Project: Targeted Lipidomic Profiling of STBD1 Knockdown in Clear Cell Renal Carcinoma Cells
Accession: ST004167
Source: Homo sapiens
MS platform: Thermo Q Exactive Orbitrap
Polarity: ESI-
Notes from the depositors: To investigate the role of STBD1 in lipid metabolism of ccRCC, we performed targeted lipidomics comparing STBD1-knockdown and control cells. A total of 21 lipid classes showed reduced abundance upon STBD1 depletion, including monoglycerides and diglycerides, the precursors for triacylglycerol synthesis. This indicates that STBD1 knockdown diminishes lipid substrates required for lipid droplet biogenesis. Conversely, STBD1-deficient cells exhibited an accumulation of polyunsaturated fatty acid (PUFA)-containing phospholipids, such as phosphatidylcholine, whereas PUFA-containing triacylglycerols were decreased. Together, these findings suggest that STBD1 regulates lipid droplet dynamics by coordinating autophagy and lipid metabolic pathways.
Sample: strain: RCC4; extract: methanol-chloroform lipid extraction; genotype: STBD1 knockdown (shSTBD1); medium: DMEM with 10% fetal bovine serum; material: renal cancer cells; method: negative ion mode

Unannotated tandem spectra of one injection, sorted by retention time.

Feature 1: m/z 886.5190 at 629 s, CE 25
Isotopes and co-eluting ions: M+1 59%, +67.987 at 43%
82.0843 (4.69)
112.9845 (31.79)
185.0074 (5.77)
204.2114 (5.28)
229.0714 (4.96)
259.0172 (5.90)
259.2439 (8.88)
299.1346 (4.83)
303.2332 (100.00)
435.3536 (5.29)
464.3150 (12.81)
482.7575 (6.63)
521.8395 (6.06)
750.5452 (66.36)
764.3853 (6.01)
818.5347 (6.79)

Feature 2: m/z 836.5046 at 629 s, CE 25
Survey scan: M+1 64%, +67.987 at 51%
190.8383 (5.50)
253.2176 (13.35)
255.2314 (5.14)
281.2487 (100.00)
283.2650 (9.99)
305.2501 (26.56)
329.2480 (6.19)
436.2829 (6.95)
700.5287 (81.88)
768.5338 (14.90)

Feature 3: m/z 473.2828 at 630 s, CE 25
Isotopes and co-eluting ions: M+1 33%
76.9028 (3.93)
164.9980 (3.80)
173.8908 (4.10)
229.8051 (3.86)
473.2825 (100.00)

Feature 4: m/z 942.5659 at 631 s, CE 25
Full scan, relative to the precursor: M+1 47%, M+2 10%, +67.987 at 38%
102.9554 (3.11)
112.9844 (100.00)
180.9724 (6.10)
554.3254 (3.37)
596.1308 (4.06)

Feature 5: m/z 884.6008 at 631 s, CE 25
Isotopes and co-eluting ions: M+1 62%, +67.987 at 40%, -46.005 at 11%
96.9583 (10.63)
112.9843 (100.00)
151.9341 (5.22)
158.9744 (7.43)
193.9638 (5.23)
579.9733 (11.05)
580.0568 (12.26)

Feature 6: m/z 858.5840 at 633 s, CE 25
78.9573 (2.28)
96.9581 (6.92)
96.9677 (7.56)
112.9845 (49.39)
224.0695 (3.09)
281.2487 (100.00)
281.2799 (4.90)
309.2439 (2.83)
309.2798 (60.60)
534.3571 (4.39)
545.9567 (2.15)
651.4156 (2.33)
798.6029 (35.42)

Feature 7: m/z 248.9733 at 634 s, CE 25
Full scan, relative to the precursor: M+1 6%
112.9844 (0.50)
248.9732 (100.00)

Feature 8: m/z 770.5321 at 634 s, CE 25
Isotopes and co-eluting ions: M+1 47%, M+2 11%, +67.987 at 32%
78.0618 (3.67)
253.2175 (7.66)
255.2337 (10.38)
281.2487 (100.00)
281.2803 (3.90)
310.2630 (2.05)
420.2861 (4.14)
438.2996 (7.89)
702.5446 (60.40)
770.5356 (2.82)

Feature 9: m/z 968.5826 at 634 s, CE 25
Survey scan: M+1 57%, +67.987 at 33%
112.9844 (100.00)
180.9724 (6.04)
281.2481 (2.10)
832.4983 (2.16)
900.5163 (2.20)

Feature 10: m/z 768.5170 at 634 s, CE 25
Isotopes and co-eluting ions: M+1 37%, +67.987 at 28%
253.2173 (16.89)
255.2325 (7.23)
281.2488 (100.00)
283.2641 (22.81)
286.9023 (4.85)
289.0821 (5.16)
305.2492 (61.47)
307.2635 (6.01)
365.3732 (4.72)
623.1122 (4.97)
700.5286 (40.62)

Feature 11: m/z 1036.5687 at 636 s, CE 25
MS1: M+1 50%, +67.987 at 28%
76.9790 (2.10)
112.9843 (100.00)
113.9761 (2.32)
153.9843 (2.52)
162.0290 (2.33)
180.9725 (6.41)
242.1853 (2.49)
782.1188 (2.65)
895.8577 (2.52)
963.7828 (2.76)

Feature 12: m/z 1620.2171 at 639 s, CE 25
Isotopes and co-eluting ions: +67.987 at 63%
85.8444 (5.67)
89.7611 (4.31)
97.4790 (26.27)
100.0442 (4.39)
110.8889 (4.38)
125.6359 (4.64)
142.7396 (4.46)
216.8052 (4.03)
281.2489 (100.00)
282.2513 (23.12)
283.2646 (37.38)
772.5869 (53.22)
773.5876 (45.02)
934.0355 (5.18)

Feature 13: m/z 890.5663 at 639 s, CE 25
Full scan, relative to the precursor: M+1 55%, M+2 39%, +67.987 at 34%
102.9555 (100.00)
281.2490 (4.80)
339.3293 (3.86)
468.1151 (3.04)
647.0836 (3.99)
755.4907 (3.90)

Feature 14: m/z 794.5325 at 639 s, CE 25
140.0108 (3.52)
196.0374 (3.21)
279.2331 (39.14)
281.2495 (15.76)
283.2646 (43.58)
305.2487 (3.13)
307.2641 (3.70)
331.2645 (100.00)
331.3047 (2.53)
380.4004 (2.07)
464.3153 (3.09)
480.3093 (5.94)
726.5421 (15.17)

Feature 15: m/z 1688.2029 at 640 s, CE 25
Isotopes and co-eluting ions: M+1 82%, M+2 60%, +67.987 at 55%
81.1962 (4.69)
95.0837 (5.11)
97.4781 (7.94)
112.9844 (100.00)
158.9693 (6.14)
173.6268 (4.97)
218.2264 (4.23)
281.2475 (9.00)
580.0266 (11.08)
580.1054 (6.99)
692.4243 (4.03)
702.3351 (4.90)
731.4101 (4.50)
777.2078 (4.64)

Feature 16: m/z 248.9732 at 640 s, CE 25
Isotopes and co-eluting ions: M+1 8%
248.9197 (0.65)
248.9732 (100.00)
249.0268 (0.69)

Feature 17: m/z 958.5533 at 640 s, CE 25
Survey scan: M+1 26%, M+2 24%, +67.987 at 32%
102.9556 (100.00)
112.9840 (14.15)
119.9455 (6.67)
263.1605 (8.12)
337.3787 (6.83)
356.6932 (6.39)
483.9221 (7.56)
561.8766 (7.46)
632.8666 (6.70)
637.5263 (7.56)

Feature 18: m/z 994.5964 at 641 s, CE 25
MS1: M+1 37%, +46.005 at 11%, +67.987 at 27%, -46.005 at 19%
112.9844 (100.00)
142.8626 (4.10)
180.9725 (7.58)
196.2471 (4.72)
267.0363 (4.50)
306.7055 (4.42)
343.1629 (4.35)
644.0349 (5.86)
878.6327 (5.21)

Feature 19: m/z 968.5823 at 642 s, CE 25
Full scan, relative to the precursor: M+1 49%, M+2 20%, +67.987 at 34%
112.9844 (100.00)
180.9729 (6.05)

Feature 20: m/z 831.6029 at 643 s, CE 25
178.9313 (18.25)
281.2481 (100.00)
282.2524 (62.35)
493.9642 (17.35)
724.6477 (20.73)
771.6025 (56.05)

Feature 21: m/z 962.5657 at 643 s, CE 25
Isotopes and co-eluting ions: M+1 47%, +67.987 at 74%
85.0727 (5.83)
146.9605 (39.09)
160.1784 (5.48)
174.9554 (100.00)
229.9457 (6.95)
241.7899 (5.25)
339.4207 (6.06)
515.3929 (6.91)

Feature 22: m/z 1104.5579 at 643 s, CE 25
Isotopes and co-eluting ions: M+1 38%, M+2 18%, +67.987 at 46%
112.9845 (100.00)
180.9724 (14.72)
248.9602 (17.94)
580.0453 (5.42)
580.1234 (8.12)

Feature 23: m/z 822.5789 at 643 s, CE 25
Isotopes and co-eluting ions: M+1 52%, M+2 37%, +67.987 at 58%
140.0101 (2.42)
168.0424 (2.85)
255.2337 (4.63)
281.2487 (100.00)
281.2803 (3.72)
283.2642 (34.81)
284.2678 (3.03)
306.3529 (2.07)
309.2796 (3.30)
357.2809 (4.75)
358.2838 (7.01)
359.2866 (4.68)
508.3439 (4.46)
743.9568 (2.40)
772.5858 (36.50)
822.5812 (2.68)

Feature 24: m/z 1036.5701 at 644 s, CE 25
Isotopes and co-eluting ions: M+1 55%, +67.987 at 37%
112.9844 (100.00)
180.9727 (9.10)
248.9604 (7.46)
979.9924 (2.03)

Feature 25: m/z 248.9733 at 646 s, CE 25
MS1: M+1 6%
112.9842 (0.99)
248.9732 (100.00)

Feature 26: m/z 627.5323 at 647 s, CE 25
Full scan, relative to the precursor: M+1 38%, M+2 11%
97.4803 (100.00)
103.7187 (24.06)
435.7742 (26.32)

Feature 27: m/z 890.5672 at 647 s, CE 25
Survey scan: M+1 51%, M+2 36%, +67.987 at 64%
93.9783 (3.79)
102.9556 (100.00)
115.9183 (4.26)
191.2364 (4.07)
234.1074 (3.99)
628.1673 (4.51)
800.7885 (4.66)
842.3614 (5.28)

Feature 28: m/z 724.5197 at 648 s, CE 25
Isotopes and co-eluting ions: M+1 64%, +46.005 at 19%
100.9321 (27.22)
115.9190 (51.81)
158.9746 (100.00)
516.7324 (14.21)
580.0234 (29.69)
580.0978 (19.81)

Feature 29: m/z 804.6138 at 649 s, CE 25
78.9573 (2.23)
253.2157 (2.71)
255.2079 (3.39)
255.2331 (37.57)
267.2334 (9.25)
269.2486 (2.58)
281.2486 (100.00)
281.2799 (3.62)
283.2648 (2.27)
295.2645 (14.21)
356.2701 (2.75)
357.2739 (2.85)
487.8243 (2.35)
562.5411 (2.71)
668.4460 (2.83)
744.5791 (42.19)

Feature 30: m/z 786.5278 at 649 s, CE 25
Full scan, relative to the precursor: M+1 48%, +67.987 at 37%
101.0791 (3.27)
132.1125 (3.63)
241.7375 (3.95)
255.2329 (100.00)
279.2343 (4.24)
283.2640 (36.23)
480.3121 (4.48)
619.4086 (3.43)
639.3644 (3.69)
718.5392 (43.87)

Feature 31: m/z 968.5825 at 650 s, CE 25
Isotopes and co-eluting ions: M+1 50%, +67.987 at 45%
112.9844 (100.00)
139.8970 (2.01)
180.9728 (5.22)
281.2499 (2.26)
821.5156 (2.95)

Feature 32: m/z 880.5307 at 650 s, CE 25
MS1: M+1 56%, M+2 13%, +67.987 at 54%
112.9841 (6.71)
140.0106 (3.35)
196.0382 (2.27)
196.2172 (2.26)
255.2320 (3.26)
281.2484 (100.00)
283.2639 (34.89)
309.2818 (3.22)
480.3063 (5.99)
497.0059 (2.35)
744.5555 (52.10)
812.5486 (6.03)

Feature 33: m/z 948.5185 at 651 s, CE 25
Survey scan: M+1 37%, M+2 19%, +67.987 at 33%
112.9842 (46.17)
235.7985 (4.58)
281.2487 (100.00)
283.2651 (29.98)
359.2887 (5.17)
480.3105 (5.82)
494.4591 (5.73)
744.5551 (68.12)
812.5469 (13.50)

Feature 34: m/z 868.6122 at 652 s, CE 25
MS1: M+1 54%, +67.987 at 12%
112.9844 (100.00)
209.1765 (4.05)
281.2483 (7.01)
359.2942 (9.53)
634.0716 (4.88)
680.6242 (4.67)

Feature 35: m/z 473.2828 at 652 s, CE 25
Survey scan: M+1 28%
96.8335 (2.53)
97.4806 (9.97)
116.4725 (3.00)
349.3865 (3.46)
473.2823 (100.00)

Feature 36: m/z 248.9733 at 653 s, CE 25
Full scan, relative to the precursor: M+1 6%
248.9194 (0.69)
248.9732 (100.00)
249.0269 (0.69)

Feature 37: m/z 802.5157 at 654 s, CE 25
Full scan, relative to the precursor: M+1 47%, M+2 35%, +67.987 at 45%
89.0228 (5.05)
101.0229 (3.84)
140.0117 (2.43)
196.0378 (2.50)
253.2154 (2.50)
281.2487 (100.00)
281.2801 (4.49)
283.2643 (31.37)
339.2066 (3.12)
355.2652 (8.45)
377.6638 (2.15)
464.3170 (3.31)
480.3125 (4.34)
593.5759 (2.98)
594.5749 (7.35)
744.5554 (23.28)
756.6260 (11.36)
802.5129 (26.61)

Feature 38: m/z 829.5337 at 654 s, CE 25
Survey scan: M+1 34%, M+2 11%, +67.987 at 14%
98.1349 (5.55)
198.1259 (5.11)
230.1551 (6.34)
275.8777 (5.76)
281.2487 (100.00)
282.2513 (12.43)
283.2643 (38.13)
308.0122 (5.35)
329.6587 (6.14)
366.2291 (6.51)
462.2911 (6.09)
744.5557 (19.86)
769.6248 (17.70)
772.2931 (6.51)
829.5333 (30.91)

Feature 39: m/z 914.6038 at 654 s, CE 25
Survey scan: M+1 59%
100.9323 (48.85)
112.9840 (14.69)
115.9196 (100.00)
158.9747 (81.79)
204.1977 (9.55)
235.7506 (10.20)
399.1848 (11.76)
567.0507 (11.06)
579.9468 (11.83)
580.0491 (25.02)
580.1285 (17.65)
889.0995 (11.69)

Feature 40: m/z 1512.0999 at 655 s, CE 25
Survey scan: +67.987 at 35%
82.7297 (2.13)
97.4746 (3.07)
97.4814 (5.01)
140.0109 (3.02)
281.2488 (100.00)
283.2643 (28.03)
480.3071 (4.51)
744.5565 (33.59)

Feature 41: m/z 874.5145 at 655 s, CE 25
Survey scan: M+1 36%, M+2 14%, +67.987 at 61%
112.9840 (19.23)
281.2497 (43.16)
283.2640 (8.37)
298.0010 (16.70)
411.2058 (24.89)
562.2472 (24.13)
564.2610 (43.33)
874.5131 (100.00)

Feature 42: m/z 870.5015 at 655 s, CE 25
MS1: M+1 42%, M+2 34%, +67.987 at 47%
102.9552 (30.93)
127.8551 (8.59)
155.9854 (8.81)
200.8251 (7.04)
240.8282 (10.28)
281.2485 (100.00)
283.2643 (37.45)
538.9130 (9.40)
612.9332 (9.28)
744.5565 (33.57)
802.5147 (57.13)

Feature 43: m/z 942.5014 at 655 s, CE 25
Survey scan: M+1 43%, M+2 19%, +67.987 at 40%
112.9840 (16.46)
173.0973 (11.62)
174.9555 (59.13)
281.2491 (21.67)
287.0418 (14.76)
298.0003 (13.82)
345.6574 (13.57)
388.2956 (13.75)
564.2645 (23.29)
874.5131 (100.00)

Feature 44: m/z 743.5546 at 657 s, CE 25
134.9300 (16.44)
194.8774 (17.90)
281.2494 (100.00)
282.2509 (18.87)
329.2964 (21.18)
553.8566 (19.29)

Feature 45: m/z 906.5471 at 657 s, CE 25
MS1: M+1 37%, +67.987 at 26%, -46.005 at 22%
80.9285 (11.33)
95.8736 (11.81)
113.0855 (11.80)
281.2487 (100.00)
283.2636 (13.15)
309.2798 (59.47)
361.1429 (12.83)
401.7618 (15.67)
680.5024 (14.71)
770.5721 (87.74)
860.5266 (22.94)

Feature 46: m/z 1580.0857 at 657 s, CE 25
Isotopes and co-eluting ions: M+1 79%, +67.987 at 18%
75.6551 (7.56)
88.1108 (6.57)
91.9339 (7.20)
106.0882 (8.06)
108.3856 (7.07)
261.6687 (7.64)
274.0334 (6.70)
281.2489 (100.00)
283.2640 (31.74)
580.1472 (10.80)
744.5547 (45.90)
778.4556 (7.49)

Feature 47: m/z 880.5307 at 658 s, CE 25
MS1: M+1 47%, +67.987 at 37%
112.9844 (8.86)
281.2487 (100.00)
283.2644 (28.74)
480.3119 (5.87)
744.5554 (61.96)
812.5391 (8.02)

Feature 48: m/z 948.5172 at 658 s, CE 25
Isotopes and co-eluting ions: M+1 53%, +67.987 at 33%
112.9843 (40.16)
273.9506 (2.55)
281.2488 (100.00)
283.2646 (28.17)
353.7413 (2.60)
373.7336 (2.48)
462.9184 (3.51)
480.3070 (3.94)
744.5538 (67.33)
812.5378 (7.73)

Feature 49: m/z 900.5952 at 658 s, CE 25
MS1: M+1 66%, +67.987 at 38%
109.8919 (2.62)
112.9844 (100.00)
130.1676 (2.57)
191.8881 (2.66)
601.2084 (3.62)

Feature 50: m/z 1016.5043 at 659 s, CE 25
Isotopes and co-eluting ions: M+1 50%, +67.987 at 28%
95.0644 (8.55)
112.9843 (100.00)
190.2341 (9.65)
198.8164 (8.19)
281.2486 (79.98)
283.2629 (15.52)
483.2277 (8.65)
579.9611 (7.58)
580.0614 (20.73)
580.1383 (11.45)
667.5485 (10.70)
668.2622 (8.48)
744.5586 (67.09)
812.5394 (10.61)

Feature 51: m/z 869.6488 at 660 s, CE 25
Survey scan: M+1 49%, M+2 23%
113.1443 (76.76)
364.1515 (79.49)
401.4843 (100.00)
522.9225 (83.01)
567.0301 (78.52)

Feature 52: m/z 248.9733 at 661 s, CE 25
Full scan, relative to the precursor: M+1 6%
112.9842 (1.08)
248.9732 (100.00)

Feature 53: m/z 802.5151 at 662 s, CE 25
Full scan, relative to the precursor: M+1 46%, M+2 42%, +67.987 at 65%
90.0538 (4.08)
189.8316 (4.29)
236.0770 (3.81)
281.2488 (100.00)
283.2644 (37.21)
448.6839 (4.33)
551.4361 (4.29)
744.5533 (26.03)
802.5138 (27.69)

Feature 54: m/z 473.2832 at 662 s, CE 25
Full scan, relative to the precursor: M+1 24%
77.0330 (3.67)
82.0526 (3.23)
117.0502 (3.30)
137.0581 (3.07)
141.9153 (3.21)
201.7921 (3.58)
245.8414 (3.07)
362.0751 (4.35)
473.2822 (100.00)

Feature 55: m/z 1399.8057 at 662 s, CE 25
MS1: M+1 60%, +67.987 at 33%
87.0071 (42.29)
170.0066 (33.40)
180.0546 (38.38)
290.0882 (100.00)
398.8252 (36.50)
418.6636 (39.04)
461.4620 (43.53)
551.1685 (33.84)
624.8098 (39.65)
674.7808 (37.77)
731.5967 (38.84)
891.2790 (42.09)
1074.2523 (50.59)

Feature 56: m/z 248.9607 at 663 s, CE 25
112.9844 (100.00)

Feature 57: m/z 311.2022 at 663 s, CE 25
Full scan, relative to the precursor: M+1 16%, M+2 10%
146.9610 (5.37)
149.0965 (14.28)
174.9555 (51.07)
186.9629 (4.04)
311.1997 (100.00)

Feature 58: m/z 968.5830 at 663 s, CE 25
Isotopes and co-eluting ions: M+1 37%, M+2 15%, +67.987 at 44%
91.0452 (5.35)
112.9844 (100.00)
180.9734 (8.48)
249.9047 (6.56)
445.3527 (6.48)
533.2939 (6.01)
900.5118 (9.39)

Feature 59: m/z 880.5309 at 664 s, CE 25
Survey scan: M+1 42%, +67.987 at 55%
112.9839 (9.20)
116.9894 (3.00)
125.9398 (2.86)
151.8890 (3.09)
238.9896 (3.27)
281.2238 (2.03)
281.2486 (100.00)
283.2640 (25.98)
480.3103 (7.11)
615.4058 (3.20)
744.5544 (65.48)
812.5450 (8.28)

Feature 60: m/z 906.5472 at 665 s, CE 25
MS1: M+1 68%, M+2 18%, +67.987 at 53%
127.1101 (16.88)
149.9240 (17.20)
253.2157 (17.13)
281.2484 (80.96)
307.2639 (42.33)
309.2795 (48.54)
580.0037 (51.71)
580.0869 (40.55)
622.4633 (18.63)
770.5733 (100.00)

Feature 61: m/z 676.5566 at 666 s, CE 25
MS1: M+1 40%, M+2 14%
97.4809 (100.00)
99.4744 (28.52)
99.5361 (29.00)
183.7292 (29.39)
259.7087 (31.03)
288.2917 (62.16)

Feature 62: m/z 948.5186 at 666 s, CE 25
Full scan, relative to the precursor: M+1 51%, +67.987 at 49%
112.9845 (41.58)
281.2483 (100.00)
283.2642 (33.25)
576.9695 (9.12)
730.8109 (9.39)
744.5534 (62.55)
812.5402 (11.98)

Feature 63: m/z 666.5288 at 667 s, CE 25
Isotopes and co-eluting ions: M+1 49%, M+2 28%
90.9248 (81.98)
112.0101 (79.98)
304.8546 (84.96)
409.2427 (100.00)
412.9209 (78.37)

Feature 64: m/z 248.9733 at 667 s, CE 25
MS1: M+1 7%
112.9844 (1.68)
248.9732 (100.00)

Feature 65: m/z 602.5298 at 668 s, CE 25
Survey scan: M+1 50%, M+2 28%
97.4762 (100.00)
114.8473 (25.20)
145.3034 (24.65)
392.4797 (23.61)

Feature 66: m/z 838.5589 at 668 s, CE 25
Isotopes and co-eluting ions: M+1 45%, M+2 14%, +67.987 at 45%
114.8684 (12.02)
249.8663 (10.60)
279.2323 (13.96)
281.2491 (98.00)
283.2644 (29.74)
307.2647 (100.00)
309.2805 (68.41)
626.5878 (12.01)
706.5627 (12.41)
770.5690 (76.56)

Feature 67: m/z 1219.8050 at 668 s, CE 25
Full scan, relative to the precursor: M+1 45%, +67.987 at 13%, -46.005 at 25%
97.4809 (100.00)
114.2927 (33.28)
125.1199 (34.72)
132.2564 (34.72)
152.5432 (30.62)
154.3825 (31.67)
154.3958 (40.53)
205.2708 (34.81)
211.5010 (33.76)
380.1045 (32.71)
1173.7936 (79.49)

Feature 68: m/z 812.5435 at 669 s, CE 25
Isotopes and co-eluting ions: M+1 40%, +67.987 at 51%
220.1346 (2.46)
281.2485 (100.00)
283.2643 (29.69)
305.2493 (5.21)
480.3060 (4.53)
633.3113 (2.73)
744.5560 (38.67)

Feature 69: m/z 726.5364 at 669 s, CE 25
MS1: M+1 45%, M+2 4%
79.9519 (8.22)
100.9320 (33.98)
115.9194 (100.00)
137.9770 (9.28)
158.9745 (78.42)
159.0879 (9.52)
272.9809 (10.46)
279.2334 (26.54)
281.2494 (36.06)
307.2652 (11.95)
328.3018 (8.53)
444.6551 (10.39)
726.5442 (18.24)

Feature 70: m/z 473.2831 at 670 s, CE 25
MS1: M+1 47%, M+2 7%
78.3395 (5.23)
97.4802 (8.58)
137.5037 (4.66)
186.7889 (5.43)
193.7160 (5.19)
197.6457 (5.29)
222.6695 (5.16)
473.2825 (100.00)

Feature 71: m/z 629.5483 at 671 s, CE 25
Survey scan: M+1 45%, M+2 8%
92.7660 (99.56)
97.4752 (94.24)
97.4805 (100.00)
143.3596 (74.17)
331.5080 (79.30)
593.9711 (88.18)

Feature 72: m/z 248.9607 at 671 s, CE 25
112.9844 (100.00)

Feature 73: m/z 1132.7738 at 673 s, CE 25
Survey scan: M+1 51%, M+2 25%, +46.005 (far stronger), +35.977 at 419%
85.0279 (9.39)
87.0068 (14.72)
89.0231 (94.14)
101.0230 (78.17)
112.9841 (9.72)
113.0232 (53.08)
119.0338 (42.48)
125.0236 (10.28)
143.0340 (68.55)
161.0446 (85.40)
179.0555 (100.00)
221.0664 (70.02)
263.0780 (25.12)
333.8721 (8.01)
646.6183 (35.89)
808.6702 (49.24)
970.7192 (15.54)
1132.7657 (80.91)

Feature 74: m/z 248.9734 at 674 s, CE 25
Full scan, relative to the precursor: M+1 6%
112.9843 (1.52)
248.9732 (100.00)
